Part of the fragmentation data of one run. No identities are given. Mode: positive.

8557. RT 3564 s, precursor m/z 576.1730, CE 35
309.1749 = 5.7, 395.0996 = 100.0, 407.3782 = 7.3, 412.4907 = 4.5, 422.4501 = 12.6, 442.1573 = 4.2, 450.1232 = 13.4, 476.5113 = 4.5, 489.8777 = 4.7, 501.1715 = 4.5, 521.5336 = 4.2, 526.1904 = 12.1, 527.7779 = 4.9, 550.4346 = 4.2, 557.2281 = 24.9, 558.1664 = 26.7, 558.8427 = 12.2, 566.6022 = 13.2

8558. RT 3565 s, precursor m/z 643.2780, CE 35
478.3191 = 4.3, 490.3521 = 2.4, 520.2970 = 3.2, 522.2772 = 100.0, 611.2859 = 6.2, 625.3124 = 2.8

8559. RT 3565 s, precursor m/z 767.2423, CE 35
271.2118 = 36.4, 301.1519 = 100.0, 302.2036 = 56.0, 303.1967 = 21.6, 369.3524 = 27.4, 519.0580 = 28.3, 549.2408 = 14.5, 550.2866 = 32.3, 561.0509 = 19.8, 575.1398 = 32.1, 629.0613 = 22.8, 681.2762 = 17.1, 690.6440 = 16.1, 706.0272 = 20.3, 723.4468 = 31.4, 731.2400 = 34.7, 748.4354 = 58.1, 749.2695 = 48.4

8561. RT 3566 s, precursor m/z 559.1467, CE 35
310.8083 = 38.0, 329.2236 = 13.3, 378.8155 = 10.9, 395.0052 = 16.1, 411.0635 = 9.2, 425.2640 = 8.7, 452.0107 = 14.5, 477.7288 = 22.6, 493.3873 = 14.5, 504.3580 = 9.2, 515.5362 = 16.2, 523.2026 = 17.3, 527.9809 = 12.5, 536.2231 = 11.0, 539.6686 = 18.1, 540.3109 = 54.4, 541.5181 = 100.0, 550.2917 = 12.6

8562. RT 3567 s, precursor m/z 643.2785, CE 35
478.3666 = 5.3, 490.2805 = 2.0, 520.3231 = 2.5, 522.2767 = 100.0, 611.3578 = 4.1, 625.3612 = 3.7

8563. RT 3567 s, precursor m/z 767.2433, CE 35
301.0867 = 100.0, 302.0400 = 42.1, 303.2386 = 23.7, 441.2097 = 17.5, 464.1080 = 16.2, 519.1750 = 34.5, 538.9203 = 11.4, 549.3480 = 20.0, 550.1840 = 59.8, 551.2885 = 18.0, 575.2458 = 34.4, 591.4685 = 13.0, 719.4178 = 12.5, 722.6431 = 25.8, 731.2089 = 29.2, 734.5109 = 13.1, 748.1962 = 57.5, 749.1893 = 70.7

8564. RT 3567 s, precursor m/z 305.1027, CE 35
202.9866 = 100.0

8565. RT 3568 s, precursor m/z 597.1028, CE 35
295.2458 = 5.3, 302.2128 = 10.4, 389.0931 = 15.7, 433.1815 = 96.3, 434.2233 = 13.4, 451.2397 = 7.6, 455.4518 = 5.0, 463.9210 = 8.3, 477.5729 = 7.2, 511.1038 = 8.8, 525.2311 = 7.7, 550.5249 = 5.7, 553.0914 = 100.0, 553.7299 = 5.3, 565.7411 = 6.1, 578.2766 = 15.3, 579.2950 = 33.3, 588.5399 = 8.7

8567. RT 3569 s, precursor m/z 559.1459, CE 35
231.0883 = 25.3, 395.1837 = 54.4, 401.1763 = 80.3, 405.1066 = 32.2, 422.1719 = 21.3, 423.4299 = 33.5, 471.9402 = 19.7, 491.2480 = 19.8, 513.0723 = 78.9, 515.3846 = 83.2, 523.0720 = 57.3, 523.7725 = 30.5, 532.4334 = 27.9, 536.7798 = 34.6, 540.3417 = 100.0, 541.0316 = 70.2, 546.3689 = 21.2, 550.1225 = 64.4

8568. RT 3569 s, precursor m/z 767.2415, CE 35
271.1556 = 22.7, 300.2777 = 15.5, 301.2133 = 70.1, 302.3191 = 55.4, 345.3601 = 25.5, 411.4736 = 16.7, 519.0785 = 100.0, 550.2300 = 72.7, 561.2287 = 45.2, 575.1539 = 31.5, 611.4371 = 13.5, 628.9515 = 24.3, 632.0459 = 13.0, 684.9152 = 26.8, 713.2615 = 16.1, 730.9472 = 71.5, 745.0933 = 21.0, 748.9246 = 87.8

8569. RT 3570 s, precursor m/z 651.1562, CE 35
271.0984 = 100.0, 272.1003 = 20.5, 433.1821 = 4.0, 475.1633 = 3.2, 519.1666 = 59.0, 520.1553 = 22.5, 565.1066 = 5.2, 566.1865 = 2.8, 633.2268 = 2.1

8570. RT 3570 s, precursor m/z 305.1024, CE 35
202.9908 = 100.0

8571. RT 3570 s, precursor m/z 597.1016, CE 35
301.1561 = 10.3, 302.1559 = 9.0, 303.2123 = 5.0, 348.1921 = 4.2, 389.0523 = 11.7, 397.0819 = 4.8, 433.1260 = 80.1, 509.4045 = 9.2, 515.8351 = 5.8, 550.3234 = 5.4, 551.3820 = 5.9, 553.2361 = 100.0, 560.3414 = 4.6, 569.6407 = 4.1, 578.6440 = 32.1, 579.5009 = 8.9, 583.3558 = 4.2, 587.0363 = 5.0

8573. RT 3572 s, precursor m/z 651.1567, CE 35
271.0936 = 100.0, 272.1769 = 24.5, 433.2128 = 4.3, 475.1882 = 2.9, 519.1531 = 58.8, 520.1345 = 29.2, 565.1287 = 5.1, 566.2308 = 2.8

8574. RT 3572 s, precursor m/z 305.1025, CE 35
202.9859 = 100.0

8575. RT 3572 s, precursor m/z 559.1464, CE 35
175.0137 = 14.6, 215.0171 = 17.1, 253.3091 = 13.7, 281.3310 = 14.8, 310.3797 = 13.6, 311.1169 = 30.7, 396.4012 = 23.2, 424.9840 = 12.9, 445.7746 = 12.9, 477.2180 = 42.9, 483.5278 = 12.9, 523.2997 = 23.3, 531.3845 = 17.7, 536.7549 = 19.5, 540.2908 = 100.0, 541.2939 = 83.6, 542.2991 = 23.5, 549.5126 = 29.7

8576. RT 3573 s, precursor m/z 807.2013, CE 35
271.0513 = 41.3, 385.0293 = 6.5, 482.4413 = 8.0, 517.0793 = 8.0, 519.1750 = 39.5, 577.0275 = 22.2, 577.6512 = 9.7, 595.4495 = 15.4, 613.4707 = 9.4, 659.2724 = 6.5, 673.4195 = 11.1, 688.1649 = 23.3, 722.3864 = 8.9, 757.3300 = 6.6, 762.4330 = 31.3, 765.2232 = 9.9, 771.1812 = 8.0, 788.9299 = 100.0

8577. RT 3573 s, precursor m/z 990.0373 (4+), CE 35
775.4948 = 38.9, 860.4662 = 23.8, 905.7640 = 55.1, 909.8527 = 36.5, 995.1187 = 8.9, 995.8511 = 15.3, 1069.1335 = 100.0, 1069.9395 = 25.7, 1118.0710 = 17.2, 1118.9053 = 63.1, 1175.0016 = 25.7, 1175.6929 = 10.5, 1202.8892 = 13.9, 1203.6198 = 48.5, 1204.4666 = 38.0, 1240.6748 = 23.3, 1358.1024 = 27.6, 1359.0514 = 15.7

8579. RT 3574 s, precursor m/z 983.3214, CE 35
403.2448 = 3.5, 433.3417 = 2.2, 519.1616 = 100.0, 571.1586 = 2.0, 651.3096 = 2.5, 726.3713 = 2.9, 735.3159 = 11.9, 759.4754 = 2.4, 819.3934 = 2.7

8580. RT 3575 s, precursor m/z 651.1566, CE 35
271.0740 = 100.0, 272.1597 = 24.5, 403.2742 = 2.0, 433.1775 = 5.4, 434.2014 = 2.6, 475.1540 = 3.3, 519.1880 = 60.5, 520.1852 = 26.2, 565.1011 = 4.4, 566.2886 = 2.0

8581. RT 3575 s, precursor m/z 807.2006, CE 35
271.1404 = 19.5, 346.9849 = 11.2, 519.2761 = 20.3, 520.2208 = 17.0, 523.2499 = 10.5, 558.9263 = 15.0, 577.1639 = 36.5, 595.0688 = 64.6, 639.5045 = 17.5, 673.2724 = 11.5, 696.5115 = 9.8, 697.9001 = 7.5, 750.6826 = 23.9, 758.5527 = 9.3, 770.3851 = 22.6, 778.3223 = 9.3, 788.1390 = 22.7, 789.1479 = 100.0

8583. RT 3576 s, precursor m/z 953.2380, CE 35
271.3377 = 17.5, 415.4504 = 11.3, 433.2084 = 17.4, 434.1873 = 35.0, 519.2019 = 22.8, 597.9623 = 14.8, 615.1447 = 10.7, 644.2556 = 8.6, 649.6984 = 8.6, 658.4562 = 23.7, 687.6218 = 25.3, 721.2022 = 11.3, 732.6008 = 12.2, 769.4654 = 10.4, 796.1957 = 100.0, 915.5236 = 11.3, 934.4238 = 12.2, 935.4776 = 18.4

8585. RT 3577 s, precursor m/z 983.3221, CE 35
312.9690 = 3.4, 367.3891 = 2.1, 385.1092 = 2.2, 433.2142 = 7.9, 475.4031 = 2.6, 518.5900 = 2.3, 519.2593 = 100.0, 639.6573 = 3.0, 717.4390 = 2.1, 721.1901 = 4.9, 735.2812 = 10.3, 802.7528 = 2.1, 946.0955 = 2.1, 956.8705 = 2.5, 964.4618 = 3.5, 965.4622 = 12.4

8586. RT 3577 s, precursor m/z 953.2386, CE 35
272.0399 = 22.4, 311.2112 = 31.9, 409.3286 = 30.1, 510.9622 = 28.1, 598.3127 = 22.4, 625.4070 = 26.3, 634.5170 = 35.4, 663.3594 = 26.3, 683.0489 = 22.3, 707.6027 = 18.6, 756.7167 = 43.5, 796.3165 = 100.0, 821.1905 = 20.6, 830.0508 = 22.4, 867.3231 = 24.6, 907.0928 = 20.9, 908.8318 = 31.8, 934.1963 = 18.6

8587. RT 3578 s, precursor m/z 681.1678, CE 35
286.1073 = 11.8, 301.0985 = 100.0, 463.1526 = 5.0, 531.2173 = 2.5, 549.1918 = 53.4, 595.2382 = 8.9, 663.3380 = 3.1

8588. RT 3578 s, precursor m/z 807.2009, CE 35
271.1645 = 19.4, 349.2951 = 9.6, 435.2641 = 9.6, 519.2377 = 42.5, 520.2907 = 21.3, 577.1669 = 18.7, 595.2029 = 42.3, 608.2650 = 14.2, 644.1649 = 19.2, 663.9348 = 12.6, 670.2076 = 9.6, 671.1052 = 8.9, 718.5984 = 17.3, 744.1776 = 22.9, 762.0093 = 13.4, 775.2457 = 14.1, 788.4574 = 100.0, 789.1775 = 59.9

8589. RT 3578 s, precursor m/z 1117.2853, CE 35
435.1886 = 45.1, 585.1046 = 100.0, 617.3661 = 35.8, 972.5909 = 33.4, 1013.3743 = 48.1, 1026.8102 = 31.3, 1029.4651 = 32.7, 1062.5741 = 70.1, 1098.7300 = 29.7

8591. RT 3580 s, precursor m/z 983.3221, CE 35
397.3381 = 2.9, 403.3378 = 2.9, 433.1497 = 3.4, 519.2036 = 100.0, 559.2896 = 4.1, 561.1053 = 4.4, 571.4392 = 2.7, 721.6628 = 5.1, 735.3154 = 18.9, 806.6942 = 3.0, 835.5092 = 2.0, 899.7159 = 2.2, 920.4618 = 2.9, 936.5190 = 2.5, 956.0713 = 2.2, 964.3279 = 4.4

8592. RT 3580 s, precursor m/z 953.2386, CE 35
270.7841 = 33.9, 271.9402 = 41.0, 345.9769 = 47.9, 433.0750 = 37.5, 473.1771 = 34.5, 540.9191 = 27.2, 633.1824 = 37.5, 649.1992 = 55.0, 662.0956 = 30.5, 742.4643 = 54.8, 795.4737 = 79.4, 796.2106 = 41.5, 896.6984 = 100.0, 908.5722 = 58.2, 917.6092 = 61.9, 923.3346 = 44.8, 933.9002 = 92.1, 935.0507 = 26.9

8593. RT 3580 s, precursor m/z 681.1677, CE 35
258.0775 = 4.0, 286.0629 = 11.5, 301.1856 = 100.0, 433.2742 = 2.5, 463.0585 = 5.3, 505.1005 = 3.0, 531.2479 = 2.7, 549.1819 = 57.6, 595.0878 = 8.1, 637.1935 = 2.3, 662.3553 = 2.3, 663.3958 = 3.7

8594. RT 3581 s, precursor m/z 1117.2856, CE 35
731.6561 = 88.0, 766.6246 = 51.8, 832.5028 = 100.0, 1042.4324 = 82.4

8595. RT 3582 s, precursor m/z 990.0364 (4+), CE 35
775.3621 = 15.5, 804.2496 = 12.7, 860.4103 = 18.7, 905.5382 = 17.3, 906.1981 = 47.1, 910.0410 = 48.8, 976.6287 = 13.3, 1068.3374 = 21.3, 1069.3154 = 100.0, 1117.8740 = 28.1, 1118.7668 = 63.0, 1175.0415 = 30.6, 1203.4438 = 51.9, 1204.2255 = 57.2, 1222.3583 = 11.9, 1240.7665 = 12.0, 1358.1724 = 24.8, 1358.9115 = 24.3

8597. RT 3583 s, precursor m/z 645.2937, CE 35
448.3542 = 3.0, 490.3176 = 3.6, 492.2156 = 2.0, 522.2472 = 7.6, 595.2922 = 2.5, 613.2703 = 100.0, 627.2236 = 2.7

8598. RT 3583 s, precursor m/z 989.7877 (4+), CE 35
775.5076 = 14.5, 803.9275 = 21.9, 860.4130 = 29.9, 905.7418 = 38.3, 906.5242 = 27.8, 910.0392 = 45.6, 1068.1895 = 46.3, 1068.9808 = 100.0, 1069.7551 = 17.7, 1117.8300 = 52.4, 1118.7390 = 40.0, 1174.9966 = 16.2, 1202.7990 = 32.9, 1203.7449 = 49.9, 1240.8616 = 20.2, 1253.0049 = 17.5, 1357.4108 = 12.5, 1358.3500 = 31.5

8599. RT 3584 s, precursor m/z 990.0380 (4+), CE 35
775.4304 = 17.3, 804.0057 = 9.6, 860.5554 = 27.9, 905.9724 = 51.7, 909.3301 = 17.8, 910.0623 = 41.4, 1068.5244 = 27.9, 1069.3370 = 100.0, 1118.6309 = 48.1, 1119.3333 = 15.6, 1175.0649 = 21.8, 1175.7063 = 9.5, 1203.0250 = 14.5, 1203.8533 = 60.8, 1204.6951 = 9.9, 1240.6415 = 22.7, 1358.2240 = 26.5, 1358.9259 = 12.5

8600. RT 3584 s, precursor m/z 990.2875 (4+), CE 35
775.5038 = 24.3, 803.9641 = 15.8, 860.4362 = 22.0, 861.1268 = 7.6, 906.0529 = 62.4, 910.1989 = 65.5, 1069.1240 = 100.0, 1069.8184 = 49.4, 1118.2126 = 16.7, 1119.2031 = 75.0, 1175.3442 = 27.6, 1203.6445 = 52.7, 1204.4355 = 54.2, 1222.7909 = 7.8, 1240.5640 = 17.4, 1241.7139 = 13.4, 1358.4425 = 21.7, 1359.0702 = 13.7

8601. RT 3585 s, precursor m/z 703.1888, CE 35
395.2590 = 16.2, 418.4682 = 14.2, 437.3608 = 14.8, 491.1847 = 100.0, 495.7421 = 10.5, 521.0826 = 9.9, 540.2944 = 9.9, 579.0438 = 14.7, 580.2148 = 22.1, 613.4255 = 37.1, 617.1887 = 27.8, 645.2747 = 39.6, 659.2333 = 14.1, 670.3710 = 71.1, 671.3463 = 62.4, 684.2388 = 23.4, 685.2669 = 49.4, 687.0004 = 14.4

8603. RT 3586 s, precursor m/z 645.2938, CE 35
448.2713 = 2.7, 490.2844 = 4.6, 522.2862 = 7.3, 595.3950 = 3.0, 613.2888 = 100.0

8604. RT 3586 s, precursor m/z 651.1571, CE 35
271.0901 = 100.0, 403.2224 = 2.1, 433.1092 = 6.1, 475.1156 = 3.3, 519.1268 = 64.2, 565.1580 = 6.2

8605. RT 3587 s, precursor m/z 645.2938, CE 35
299.2530 = 2.2, 399.1315 = 2.2, 448.2666 = 2.0, 490.2743 = 4.4, 491.2951 = 2.7, 522.2685 = 8.6, 523.3644 = 5.2, 595.3661 = 2.4, 596.3387 = 2.7, 613.3291 = 100.0, 614.2968 = 73.4

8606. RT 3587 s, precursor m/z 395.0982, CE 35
118.9962 = 4.2, 126.9592 = 3.1, 146.9548 = 100.0, 164.9668 = 3.6, 231.0730 = 7.1, 291.0290 = 13.3, 376.7230 = 5.9, 377.3473 = 11.4

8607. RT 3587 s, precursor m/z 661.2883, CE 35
303.2654 = 2.6, 325.2191 = 6.2, 357.1403 = 5.0, 464.2430 = 3.0, 496.2134 = 6.6, 506.2108 = 4.1, 508.3456 = 16.1, 522.4161 = 3.5, 524.3951 = 3.4, 526.0464 = 2.7, 538.2376 = 35.9, 585.2679 = 6.9, 611.2608 = 12.8, 629.2480 = 100.0, 642.6558 = 3.2, 643.3651 = 35.2

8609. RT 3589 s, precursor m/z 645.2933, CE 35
448.2766 = 2.7, 490.3152 = 4.5, 522.3112 = 7.2, 595.3530 = 3.2, 613.2977 = 100.0

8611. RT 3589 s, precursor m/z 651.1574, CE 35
271.0799 = 100.0, 433.2010 = 5.4, 475.2471 = 4.3, 519.2252 = 67.7, 565.1802 = 6.2

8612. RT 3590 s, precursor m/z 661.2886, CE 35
325.2469 = 6.4, 357.1333 = 5.0, 464.2986 = 3.3, 496.1965 = 8.2, 506.2150 = 3.0, 508.3768 = 12.1, 522.4523 = 3.7, 524.4285 = 3.7, 526.2968 = 3.0, 538.2402 = 25.7, 585.4171 = 8.8, 611.3107 = 12.1, 629.2793 = 100.0, 642.4982 = 7.5, 643.3945 = 26.3

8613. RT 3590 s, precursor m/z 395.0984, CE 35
118.9407 = 3.3, 126.9452 = 3.3, 146.9321 = 100.0, 165.0115 = 2.8, 231.0240 = 4.6, 291.1639 = 11.7, 377.2663 = 10.4

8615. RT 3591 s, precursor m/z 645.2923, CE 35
448.3157 = 2.9, 490.3075 = 4.8, 522.2910 = 7.1, 595.4384 = 3.3, 613.3111 = 100.0

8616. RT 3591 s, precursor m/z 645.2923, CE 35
448.3323 = 2.1, 490.3282 = 3.7, 522.3505 = 7.1, 595.4057 = 2.8, 613.3193 = 100.0, 614.3204 = 2.1

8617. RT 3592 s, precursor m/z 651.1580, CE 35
271.0858 = 100.0, 403.1402 = 2.6, 433.0638 = 6.4, 475.1877 = 3.9, 519.1517 = 66.4, 565.2548 = 6.3

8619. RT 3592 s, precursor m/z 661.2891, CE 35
325.1372 = 6.2, 357.1531 = 6.8, 464.3210 = 4.4, 476.4384 = 2.1, 494.0383 = 2.4, 496.2353 = 9.2, 506.4463 = 2.1, 508.3871 = 16.6, 522.3884 = 3.4, 524.3815 = 2.3, 526.3236 = 2.3, 538.1655 = 17.9, 585.2687 = 10.1, 611.2823 = 14.4, 628.7477 = 11.2, 629.3919 = 100.0, 642.7195 = 4.8, 643.4169 = 25.3

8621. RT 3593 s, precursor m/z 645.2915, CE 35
492.2523 = 2.4, 524.3198 = 4.6, 597.2895 = 3.2, 613.3221 = 2.6, 615.2264 = 100.0

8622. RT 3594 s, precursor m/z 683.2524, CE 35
301.2193 = 2.5, 302.2017 = 2.2, 550.2297 = 2.3, 651.3140 = 100.0

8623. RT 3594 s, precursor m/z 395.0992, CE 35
118.9829 = 3.5, 126.9875 = 2.7, 147.0488 = 100.0, 165.0402 = 4.3, 212.8962 = 2.2, 231.1081 = 5.0, 291.1235 = 12.0, 377.2950 = 15.6, 381.2995 = 2.4

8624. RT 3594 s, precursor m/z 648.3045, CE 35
492.2839 = 3.5, 493.2189 = 2.6, 523.3380 = 2.8, 524.2733 = 6.5, 525.2818 = 2.7, 597.3542 = 2.4, 614.5029 = 11.1, 615.3583 = 100.0, 616.2739 = 54.9

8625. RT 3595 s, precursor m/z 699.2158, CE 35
534.2776 = 7.7, 543.1757 = 3.5, 544.2263 = 14.6, 545.1988 = 3.5, 546.2421 = 6.0, 574.3937 = 4.4, 575.1753 = 12.9, 576.1971 = 54.2, 577.3222 = 8.1, 666.1660 = 22.8, 667.2227 = 100.0, 671.3588 = 2.5

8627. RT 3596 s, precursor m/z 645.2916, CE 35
492.3589 = 2.7, 524.2709 = 5.7, 597.3088 = 2.7, 613.3464 = 2.0, 615.2244 = 100.0

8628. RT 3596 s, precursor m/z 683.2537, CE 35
651.2946 = 100.0

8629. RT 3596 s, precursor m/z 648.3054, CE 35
450.2513 = 2.3, 451.3314 = 2.1, 492.2284 = 3.6, 493.2537 = 2.4, 494.2845 = 2.1, 523.2266 = 4.6, 524.2490 = 8.7, 525.3269 = 5.1, 598.4254 = 2.2, 613.5111 = 3.1, 614.5823 = 17.8, 615.3058 = 100.0, 616.3164 = 93.8

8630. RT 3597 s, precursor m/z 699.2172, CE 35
534.2075 = 7.1, 543.1494 = 3.3, 544.2521 = 14.8, 545.2313 = 4.1, 546.2755 = 5.8, 574.4057 = 5.4, 575.3320 = 17.5, 576.2366 = 48.5, 577.2189 = 8.1, 666.1539 = 30.1, 667.2206 = 100.0, 671.2977 = 3.8

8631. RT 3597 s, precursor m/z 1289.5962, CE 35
449.3987 = 36.5, 614.3988 = 36.5, 645.5684 = 100.0, 646.2903 = 59.1, 847.5708 = 37.3, 1099.2908 = 78.3, 1227.3657 = 59.6

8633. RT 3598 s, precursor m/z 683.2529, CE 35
651.2894 = 100.0

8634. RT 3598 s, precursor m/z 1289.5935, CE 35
528.5790 = 73.3, 645.1962 = 52.4, 645.8512 = 60.9, 1108.6235 = 73.1, 1231.3994 = 53.3, 1270.0746 = 100.0

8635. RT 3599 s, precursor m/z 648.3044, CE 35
492.3010 = 3.3, 523.2651 = 2.7, 524.3021 = 5.6, 525.3220 = 2.9, 613.5411 = 2.8, 615.2174 = 100.0, 616.3276 = 55.2

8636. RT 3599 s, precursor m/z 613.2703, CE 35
285.2313 = 2.1, 311.1733 = 5.2, 337.2206 = 2.7, 430.2952 = 4.1, 448.2681 = 100.0, 449.3140 = 25.1, 450.3703 = 7.0, 460.2770 = 68.0, 476.2632 = 27.7, 477.2557 = 45.5, 478.3554 = 7.9, 490.2681 = 35.5, 567.4280 = 9.9, 569.2470 = 2.4, 571.4586 = 3.0, 577.4667 = 3.3, 585.2852 = 6.9, 595.4092 = 62.5

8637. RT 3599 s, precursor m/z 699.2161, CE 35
534.2705 = 5.3, 543.3192 = 6.4, 544.1954 = 22.4, 545.2722 = 5.9, 546.2913 = 6.3, 574.2708 = 4.8, 575.1356 = 17.1, 576.1539 = 66.5, 577.1745 = 9.6, 666.1926 = 39.1, 667.2330 = 100.0, 671.3630 = 3.8

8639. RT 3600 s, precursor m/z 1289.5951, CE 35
614.1003 = 30.3, 646.3442 = 100.0, 700.3751 = 38.8, 770.6258 = 61.3, 1072.8605 = 52.8, 1090.7378 = 33.7, 1181.8134 = 44.6, 1256.7150 = 27.6, 1269.9832 = 53.2, 1270.7596 = 33.2

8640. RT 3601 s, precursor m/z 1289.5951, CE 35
448.3030 = 3.0, 490.2758 = 2.6, 595.5149 = 2.1, 613.2706 = 26.4, 645.2834 = 100.0, 1257.5364 = 2.1

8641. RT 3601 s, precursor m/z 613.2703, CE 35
285.2183 = 2.7, 311.2516 = 2.9, 337.1570 = 2.9, 430.2949 = 5.4, 442.3123 = 2.3, 448.2555 = 100.0, 449.3018 = 24.9, 450.3867 = 5.9, 460.2620 = 64.0, 476.2345 = 31.4, 477.1814 = 47.4, 478.2604 = 6.7, 490.2618 = 35.3, 567.3933 = 9.6, 571.3483 = 2.1, 577.3815 = 2.9, 585.3344 = 4.7, 595.3273 = 63.9

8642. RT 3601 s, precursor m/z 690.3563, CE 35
420.3145 = 2.4, 543.5873 = 2.8, 658.4260 = 6.6, 669.4315 = 2.1, 670.3992 = 100.0, 671.4846 = 2.6, 672.3441 = 4.3

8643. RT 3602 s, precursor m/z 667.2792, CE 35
635.2974 = 100.0

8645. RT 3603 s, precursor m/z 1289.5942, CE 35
449.2202 = 5.8, 490.2045 = 2.6, 522.4755 = 2.4, 594.8971 = 2.6, 595.5408 = 3.5, 613.3730 = 44.4, 645.2179 = 100.0

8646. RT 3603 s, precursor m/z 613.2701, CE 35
285.1718 = 2.4, 311.1708 = 4.7, 337.2072 = 2.4, 430.2996 = 4.6, 442.4114 = 2.7, 448.2586 = 100.0, 449.3037 = 24.6, 450.3160 = 5.8, 460.3626 = 54.0, 476.3857 = 36.4, 477.2273 = 41.9, 478.3463 = 7.4, 490.2526 = 36.9, 567.3243 = 11.3, 571.4713 = 2.3, 577.4510 = 2.1, 585.3464 = 5.5, 595.2899 = 67.5

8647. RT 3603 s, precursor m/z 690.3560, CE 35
647.3330 = 2.8, 670.3612 = 100.0, 672.3997 = 5.1, 680.9402 = 2.1

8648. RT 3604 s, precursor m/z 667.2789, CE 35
635.3423 = 100.0

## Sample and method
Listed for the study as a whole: Petroselinum crispum, blank sample
Instrument: LTQ-FT (Thermo Fisher Scientific)
Sample: cultivar: Paramount; treatment: cultivation shelf grown, 34S labeled; tissue: shoot
Project: LC-MS analysis of parsley
Accession: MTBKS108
